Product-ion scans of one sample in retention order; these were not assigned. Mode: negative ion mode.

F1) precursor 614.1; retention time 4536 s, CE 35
• 568.2[999]
• 596.1[865]
• 570.9[557]
• 381.4[421]
• 221.9[419]
• 549.9[259]
• 229.2[245]
• 611.6[206]
• 311.3[200]
• 576.3[186]
• 208.0[184]
• 518.4[145]
• 577.6[124]
• 548.0[117]

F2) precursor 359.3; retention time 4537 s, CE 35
• 341.3[999]

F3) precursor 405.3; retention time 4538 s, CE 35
• 389.3[999]
• 343.4[487]
• 361.2[212]
• 311.1[196]
• 329.4[72]

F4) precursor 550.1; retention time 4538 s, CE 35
• 454.3[999]
• 219.9[777]
• 514.2[418]
• 201.9[134]
• 504.2[69]
• 532.0[58]

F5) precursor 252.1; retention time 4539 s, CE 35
• 252.1[999]
• 208.8[107]
• 207.2[69]
• 235.2[58]
• 233.6[57]
• 234.3[49]
• 94.8[46]
• 180.4[42]
• 188.1[39]
• 165.0[39]
• 161.1[34]
• 223.6[31]
• 195.3[29]
• 175.1[24]

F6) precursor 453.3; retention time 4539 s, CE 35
• 407.4[999]
• 435.0[80]

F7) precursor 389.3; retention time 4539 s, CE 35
• 371.3[999]
• 343.3[272]
• 372.4[245]
• 373.3[200]
• 275.2[105]
• 303.3[89]
• 289.2[78]
• 247.2[62]
• 325.3[56]
• 345.1[52]
• 159.1[44]
• 259.3[43]
• 233.3[42]

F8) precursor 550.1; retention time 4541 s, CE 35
• 454.2[999]
• 219.9[697]
• 514.1[301]
• 532.2[211]
• 201.9[153]
• 505.5[51]
• 541.3[44]
• 506.3[42]
• 409.8[41]

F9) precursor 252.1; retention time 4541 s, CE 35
• 252.0[999]
• 208.3[158]
• 209.2[113]
• 224.3[87]
• 108.9[73]
• 181.1[54]
• 223.2[48]
• 205.9[36]
• 207.1[24]
• 195.1[24]
• 179.2[21]
• 225.1[12]

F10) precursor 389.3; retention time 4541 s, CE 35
• 371.3[999]
• 343.3[248]
• 372.5[173]
• 373.5[150]
• 325.2[87]
• 261.3[78]
• 247.3[74]
• 275.2[65]
• 353.4[64]
• 345.1[55]
• 233.2[55]
• 219.0[50]
• 289.4[49]

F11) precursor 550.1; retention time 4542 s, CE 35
• 456.2[999]
• 221.8[875]
• 534.2[261]
• 516.3[223]
• 203.7[132]
• 514.2[107]
• 506.2[99]
• 219.8[56]
• 535.2[52]
• 498.7[51]
• 454.4[42]

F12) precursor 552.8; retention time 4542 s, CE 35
• 456.3[999]
• 221.9[737]
• 516.2[374]
• 203.8[177]
• 457.4[123]
• 534.8[113]
• 514.2[82]
• 454.4[74]
• 506.6[69]
• 478.6[63]
• 508.1[62]
• 220.0[60]
• 517.1[53]
• 179.9[51]

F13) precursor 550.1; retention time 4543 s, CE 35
• 219.7[999]
• 454.3[893]
• 514.1[367]
• 201.9[285]
• 494.5[69]
• 433.1[52]
• 504.0[46]
• 531.7[46]
• 460.3[46]

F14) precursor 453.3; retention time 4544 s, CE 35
• 407.3[999]
• 435.2[89]

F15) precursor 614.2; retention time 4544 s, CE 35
• 567.2[999]
• 594.5[865]
• 595.5[791]
• 570.4[743]
• 416.1[673]
• 568.7[606]
• 614.0[528]
• 546.0[477]
• 440.3[421]
• 471.8[387]
• 585.1[384]
• 281.9[335]
• 374.9[314]
• 596.3[159]

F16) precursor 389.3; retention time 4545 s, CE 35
• 371.3[999]
• 343.1[180]
• 372.4[149]
• 353.2[135]
• 373.4[94]
• 275.3[89]
• 261.2[73]
• 233.2[52]
• 289.4[50]
• 328.9[46]
• 201.0[41]

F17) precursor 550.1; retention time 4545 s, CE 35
• 456.3[999]
• 221.8[685]
• 514.3[237]
• 516.3[179]
• 203.9[168]
• 202.0[92]
• 505.9[75]
• 346.2[72]
• 533.8[69]
• 466.4[59]
• 451.8[56]
• 507.2[55]
• 484.1[46]

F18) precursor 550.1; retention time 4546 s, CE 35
• 456.2[999]
• 516.2[486]
• 221.9[467]
• 514.3[273]
• 203.8[136]
• 533.8[123]
• 535.2[97]
• 508.0[87]
• 166.8[81]
• 543.8[70]
• 440.1[66]
• 506.1[57]
• 475.3[56]
• 509.1[50]

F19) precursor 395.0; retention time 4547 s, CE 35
• 331.1[999]
• 349.9[52]

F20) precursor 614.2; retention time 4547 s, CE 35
• 595.4[999]
• 596.2[753]
• 592.4[679]
• 578.3[480]
• 568.3[425]
• 359.9[350]
• 604.7[272]
• 308.9[252]
• 569.2[243]
• 255.3[192]
• 553.1[178]
• 501.0[174]
• 481.0[162]
• 323.0[158]

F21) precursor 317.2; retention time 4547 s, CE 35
• 299.3[999]

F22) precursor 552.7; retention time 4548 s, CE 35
• 221.8[999]
• 456.4[701]
• 457.4[232]
• 203.9[180]
• 455.7[170]
• 516.3[168]
• 514.4[149]
• 506.4[66]
• 330.3[53]
• 454.5[48]
• 220.0[45]
• 443.0[44]
• 538.1[43]
• 535.3[40]

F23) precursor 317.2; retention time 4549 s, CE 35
• 299.3[999]

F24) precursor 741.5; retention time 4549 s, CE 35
• 505.4[999]
• 483.5[155]
• 277.4[95]
• 725.0[46]
• 679.2[41]

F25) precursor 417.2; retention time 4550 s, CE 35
• 399.2[999]
• 373.4[820]
• 353.4[714]
• 371.2[712]
• 381.4[286]
• 335.0[186]
• 140.8[150]
• 374.0[118]
• 328.4[110]
• 139.1[89]
• 388.9[75]
• 400.7[75]
• 317.4[75]
• 301.3[68]

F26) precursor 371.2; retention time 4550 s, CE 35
• 353.3[999]
• 325.3[44]

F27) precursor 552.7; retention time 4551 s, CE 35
• 456.4[999]
• 221.9[832]
• 516.2[324]
• 457.2[211]
• 507.2[196]
• 221.2[147]
• 514.3[122]
• 203.9[93]
• 455.4[92]
• 517.2[92]
• 508.3[87]
• 219.7[81]
• 454.2[80]
• 467.2[75]

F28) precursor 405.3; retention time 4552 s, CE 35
• 359.3[999]
• 341.4[215]
• 387.5[102]

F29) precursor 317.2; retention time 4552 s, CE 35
• 299.3[999]

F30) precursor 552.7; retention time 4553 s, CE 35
• 456.3[999]
• 221.9[830]
• 507.3[210]
• 514.4[168]
• 203.6[156]
• 457.3[138]
• 516.0[138]
• 219.9[122]
• 506.2[96]
• 223.0[86]
• 543.7[70]
• 509.4[55]
• 343.9[44]
• 469.1[42]

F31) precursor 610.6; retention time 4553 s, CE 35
• 592.3[999]
• 514.2[769]
• 511.4[704]
• 575.2[460]
• 262.0[406]
• 564.9[257]
• 341.9[221]
• 548.1[221]
• 529.0[192]
• 265.7[175]
• 357.0[170]
• 566.4[169]
• 518.1[157]
• 572.1[141]

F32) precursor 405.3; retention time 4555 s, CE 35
• 359.3[999]
• 341.3[240]
• 387.3[115]

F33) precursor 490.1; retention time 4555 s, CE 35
• 454.2[999]
• 443.7[43]

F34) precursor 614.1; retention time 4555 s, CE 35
• 578.5[999]
• 596.4[926]
• 584.7[660]
• 425.6[655]
• 548.7[494]
• 569.3[476]
• 604.9[410]
• 388.0[380]
• 551.8[367]
• 570.3[294]
• 577.5[277]
• 262.0[243]
• 603.8[238]
• 612.0[210]

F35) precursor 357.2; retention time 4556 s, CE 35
• 339.3[999]
• 323.4[128]
• 341.3[97]
• 271.3[95]
• 285.4[73]
• 313.1[60]
• 299.3[53]
• 229.2[41]

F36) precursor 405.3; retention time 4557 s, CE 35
• 359.2[999]
• 341.4[259]
• 387.4[129]

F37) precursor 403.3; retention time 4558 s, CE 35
• 357.2[999]
• 339.3[773]
• 385.2[344]
• 375.0[68]
• 359.3[65]
• 340.1[58]
• 387.5[52]
• 374.3[45]

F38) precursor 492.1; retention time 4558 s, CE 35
• 456.3[999]
• 454.3[455]
• 455.4[280]
• 445.4[102]
• 446.3[44]

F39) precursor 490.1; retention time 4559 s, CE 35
• 454.3[999]
• 443.8[48]

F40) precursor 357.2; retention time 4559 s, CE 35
• 339.3[999]
• 341.3[152]
• 323.3[88]
• 299.3[67]
• 313.2[67]
• 311.3[42]
• 271.2[41]

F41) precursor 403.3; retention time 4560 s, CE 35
• 339.3[999]
• 357.3[948]
• 385.3[324]
• 329.1[98]
• 387.2[86]
• 367.3[79]
• 356.6[77]
• 383.3[71]
• 381.3[53]
• 353.1[43]
• 369.4[41]

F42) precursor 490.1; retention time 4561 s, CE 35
• 454.2[999]
• 453.4[64]
• 443.3[58]
• 452.2[43]

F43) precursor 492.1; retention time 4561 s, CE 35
• 456.4[999]
• 454.3[591]
• 455.3[245]
• 445.4[85]

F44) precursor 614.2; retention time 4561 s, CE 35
• 552.5[999]
• 595.8[760]
• 528.3[534]
• 577.5[413]
• 490.3[296]
• 567.5[243]
• 568.2[169]
• 559.2[154]
• 593.3[152]
• 423.3[150]
• 570.3[137]
• 594.4[134]
• 442.3[130]
• 224.0[124]

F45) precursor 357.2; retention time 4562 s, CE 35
• 339.4[999]
• 341.4[138]
• 323.2[84]
• 257.3[79]
• 313.1[61]
• 311.0[59]
• 243.2[56]
• 271.3[49]

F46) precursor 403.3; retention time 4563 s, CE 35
• 339.3[999]
• 357.2[899]
• 385.4[328]
• 358.2[45]
• 191.0[44]
• 360.2[40]

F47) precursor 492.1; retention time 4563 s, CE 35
• 456.3[999]
• 454.2[616]
• 455.2[302]
• 445.4[102]
• 446.4[68]
• 473.9[55]

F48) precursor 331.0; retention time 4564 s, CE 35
• 313.5[999]
• 312.9[338]
• 285.2[160]
• 235.1[103]
• 286.5[44]

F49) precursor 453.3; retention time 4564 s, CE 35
• 407.4[999]
• 435.3[58]

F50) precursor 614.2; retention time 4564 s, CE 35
• 567.7[999]
• 596.6[686]
• 569.4[657]
• 578.6[613]
• 478.4[505]
• 201.1[437]
• 549.4[382]
• 545.9[345]
• 339.3[284]
• 332.1[187]
• 517.3[172]
• 553.8[163]
• 593.2[160]
• 492.4[133]

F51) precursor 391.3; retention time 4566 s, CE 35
• 345.2[999]
• 373.2[219]
• 327.4[218]
• 355.3[103]
• 337.3[79]
• 375.5[61]

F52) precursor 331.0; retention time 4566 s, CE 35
• 313.3[999]
• 285.2[136]
• 234.9[66]
• 315.3[49]
• 267.2[47]
• 294.3[43]

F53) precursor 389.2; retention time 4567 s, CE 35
• 371.3[999]
• 373.2[186]
• 372.3[174]
• 343.3[166]
• 353.3[105]
• 301.2[71]
• 247.1[66]
• 289.3[65]
• 275.3[64]
• 233.1[62]
• 261.2[61]
• 219.1[59]
• 303.3[50]
• 215.3[47]

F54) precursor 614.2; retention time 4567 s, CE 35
• 546.2[999]
• 334.1[886]
• 567.8[841]
• 596.7[747]
• 578.2[697]
• 568.5[560]
• 570.7[549]
• 432.1[488]
• 597.3[477]
• 525.9[408]
• 599.4[335]
• 575.3[283]
• 284.3[270]
• 522.4[261]

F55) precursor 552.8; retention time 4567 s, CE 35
• 456.3[999]
• 221.8[714]
• 516.1[301]
• 203.9[230]
• 514.4[194]
• 457.3[121]
• 506.3[94]
• 534.4[78]
• 219.9[74]
• 507.2[54]
• 535.4[43]
• 508.8[42]
• 536.7[42]
• 454.2[42]

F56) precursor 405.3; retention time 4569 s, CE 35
• 389.4[999]
• 343.3[330]
• 361.4[253]
• 311.0[127]
• 329.3[41]

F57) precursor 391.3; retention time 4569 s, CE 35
• 345.2[999]
• 373.3[167]
• 337.2[94]
• 327.3[60]
• 305.0[53]

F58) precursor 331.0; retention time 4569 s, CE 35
• 313.3[999]
• 285.0[93]
• 312.6[72]

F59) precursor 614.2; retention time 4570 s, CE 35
• 595.8[999]
• 567.6[676]
• 569.4[603]
• 568.3[569]
• 578.4[471]
• 517.4[446]
• 312.1[368]
• 352.4[366]
• 570.4[352]
• 596.6[339]
• 593.2[311]
• 546.2[279]
• 485.7[251]
• 559.3[242]

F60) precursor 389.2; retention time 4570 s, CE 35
• 371.3[999]
• 372.3[145]
• 373.4[142]
• 353.2[114]
• 343.1[110]
• 191.1[82]
• 275.2[65]
• 289.2[60]
• 261.2[58]
• 325.4[57]
• 157.2[54]
• 293.2[42]
• 329.4[41]
• 315.2[41]

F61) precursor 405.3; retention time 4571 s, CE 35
• 389.3[999]
• 361.2[334]
• 343.4[258]
• 311.0[140]
• 329.4[123]

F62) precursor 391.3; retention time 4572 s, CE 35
• 345.2[999]
• 373.2[320]
• 327.4[245]
• 305.1[55]
• 310.9[50]
• 329.7[44]
• 323.1[43]
• 355.1[42]

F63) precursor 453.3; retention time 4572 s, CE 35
• 407.4[999]

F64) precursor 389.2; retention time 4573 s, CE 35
• 371.4[999]
• 343.2[281]
• 261.3[133]
• 372.4[121]
• 373.2[92]
• 353.2[91]
• 219.2[67]
• 289.4[59]
• 303.1[58]
• 315.3[52]

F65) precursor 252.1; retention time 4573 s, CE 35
• 252.1[999]
• 208.2[99]
• 210.3[86]
• 223.0[82]
• 224.5[51]
• 168.1[41]
• 236.5[37]
• 212.0[32]
• 84.0[27]
• 184.3[25]
• 209.1[25]
• 207.2[22]
• 180.3[14]

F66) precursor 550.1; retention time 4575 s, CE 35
• 454.1[999]
• 219.8[914]
• 514.3[496]
• 202.0[137]
• 532.5[68]
• 504.1[53]
• 512.4[45]
• 535.6[44]

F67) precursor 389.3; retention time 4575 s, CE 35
• 371.4[999]
• 373.4[181]
• 343.3[161]
• 372.3[105]
• 275.3[100]
• 303.3[81]
• 233.2[70]
• 339.5[69]
• 344.9[67]
• 261.3[63]
• 325.5[63]
• 353.3[53]
• 315.4[52]
• 201.2[50]

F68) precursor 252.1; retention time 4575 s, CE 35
• 252.1[999]
• 194.3[92]
• 234.0[45]
• 149.1[36]
• 233.2[32]
• 180.2[30]
• 209.0[28]
• 186.2[25]
• 179.1[20]
• 197.1[16]
• 181.8[15]
• 96.9[13]
• 214.8[11]
• 222.2[9]

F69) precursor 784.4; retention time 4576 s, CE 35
• 454.3[999]
• 455.3[431]
• 749.5[204]
• 748.7[147]
• 754.6[131]
• 739.1[122]
• 743.6[98]
• 744.6[71]
• 746.5[56]
• 784.5[54]
• 457.3[54]
• 439.3[50]
• 567.1[46]
• 549.2[40]

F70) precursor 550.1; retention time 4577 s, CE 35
• 454.3[999]
• 219.8[785]
• 514.2[436]
• 201.8[347]
• 506.3[96]
• 532.0[73]
• 512.2[56]
• 505.2[53]
• 496.4[41]
• 450.4[41]

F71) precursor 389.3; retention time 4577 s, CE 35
• 371.3[999]
• 343.2[228]
• 373.3[129]
• 261.2[101]
• 372.4[81]
• 353.4[78]
• 289.3[67]
• 275.3[56]
• 303.2[51]
• 343.9[49]
• 345.2[44]
• 219.2[42]
• 325.4[41]
• 315.2[41]

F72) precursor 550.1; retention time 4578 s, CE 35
• 456.3[999]
• 221.9[663]
• 516.2[282]
• 514.3[268]
• 534.2[247]
• 454.3[176]
• 203.7[175]
• 533.5[137]
• 219.9[97]
• 507.4[66]
• 505.6[60]
• 506.3[59]
• 550.2[58]
• 352.4[55]

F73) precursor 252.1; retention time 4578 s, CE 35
• 252.2[999]
• 209.1[498]
• 216.0[161]
• 225.5[113]
• 193.0[112]
• 207.3[93]
• 208.1[93]
• 192.3[81]
• 223.0[75]
• 210.2[59]
• 184.3[58]
• 162.8[50]
• 196.0[43]
• 234.0[42]

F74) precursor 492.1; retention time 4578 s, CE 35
• 456.2[999]
• 458.3[490]
• 457.2[283]
• 475.5[154]
• 455.3[83]
• 476.4[66]
• 449.5[40]

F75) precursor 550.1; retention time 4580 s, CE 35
• 454.4[999]
• 219.9[741]
• 514.1[315]
• 201.9[161]
• 532.0[112]
• 453.7[101]
• 481.3[47]
• 506.4[41]

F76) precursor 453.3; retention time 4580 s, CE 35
• 407.4[999]
• 435.2[60]

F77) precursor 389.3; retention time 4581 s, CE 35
• 371.3[999]
• 373.4[154]
• 372.4[137]
• 343.3[102]
• 261.2[91]
• 353.3[88]
• 289.3[87]
• 275.3[76]
• 219.1[51]
• 226.2[43]

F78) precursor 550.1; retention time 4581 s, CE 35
• 456.2[999]
• 221.9[438]
• 516.1[218]
• 203.8[109]
• 534.1[104]
• 514.2[80]
• 494.5[75]
• 506.0[71]
• 219.9[70]
• 454.0[59]

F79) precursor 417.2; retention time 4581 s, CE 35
• 399.4[999]
• 371.2[792]
• 353.4[473]
• 373.2[173]
• 363.3[125]
• 335.3[121]
• 257.2[109]
• 412.6[105]
• 253.2[94]
• 223.3[91]
• 336.3[88]
• 131.0[83]
• 400.4[82]
• 305.5[79]

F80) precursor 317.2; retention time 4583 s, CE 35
• 299.3[999]

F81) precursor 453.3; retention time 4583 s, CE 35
• 407.4[999]
• 435.1[68]

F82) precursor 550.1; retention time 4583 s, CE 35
• 456.3[999]
• 221.9[670]
• 516.3[237]
• 203.8[153]
• 533.7[145]
• 514.2[133]
• 454.1[122]
• 219.9[118]
• 455.1[92]
• 507.5[84]
• 506.2[59]
• 179.9[51]
• 508.3[45]
• 498.3[45]

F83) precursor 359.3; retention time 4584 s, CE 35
• 341.4[999]
• 340.7[73]
• 343.4[40]

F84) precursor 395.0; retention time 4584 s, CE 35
• 331.1[999]

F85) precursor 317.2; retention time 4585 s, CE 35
• 299.3[999]

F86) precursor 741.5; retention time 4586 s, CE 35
• 505.3[999]
• 723.0[222]
• 277.3[172]
• 471.9[106]
• 695.2[70]

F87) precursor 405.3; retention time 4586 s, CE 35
• 360.2[999]
• 310.9[402]
• 342.3[299]
• 388.3[168]
• 389.0[138]
• 293.0[91]

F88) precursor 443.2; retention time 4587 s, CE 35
• 399.4[999]
• 407.3[714]
• 397.2[564]
• 443.1[544]
• 335.4[500]
• 425.4[409]
• 389.3[388]
• 387.3[365]
• 424.7[356]
• 408.3[323]
• 369.2[320]
• 426.0[312]
• 239.3[306]
• 401.3[297]

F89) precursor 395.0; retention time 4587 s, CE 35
• 331.1[999]
• 376.8[71]
• 349.0[44]

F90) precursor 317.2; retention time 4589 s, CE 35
• 299.2[999]

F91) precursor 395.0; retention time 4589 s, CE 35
• 331.1[999]
• 350.6[60]
• 376.8[56]
• 364.5[54]

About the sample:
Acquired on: LTQ-FT (Thermo Fisher Scientific)
Run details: a blank or control run
Study: LC-MS analysis of parsley
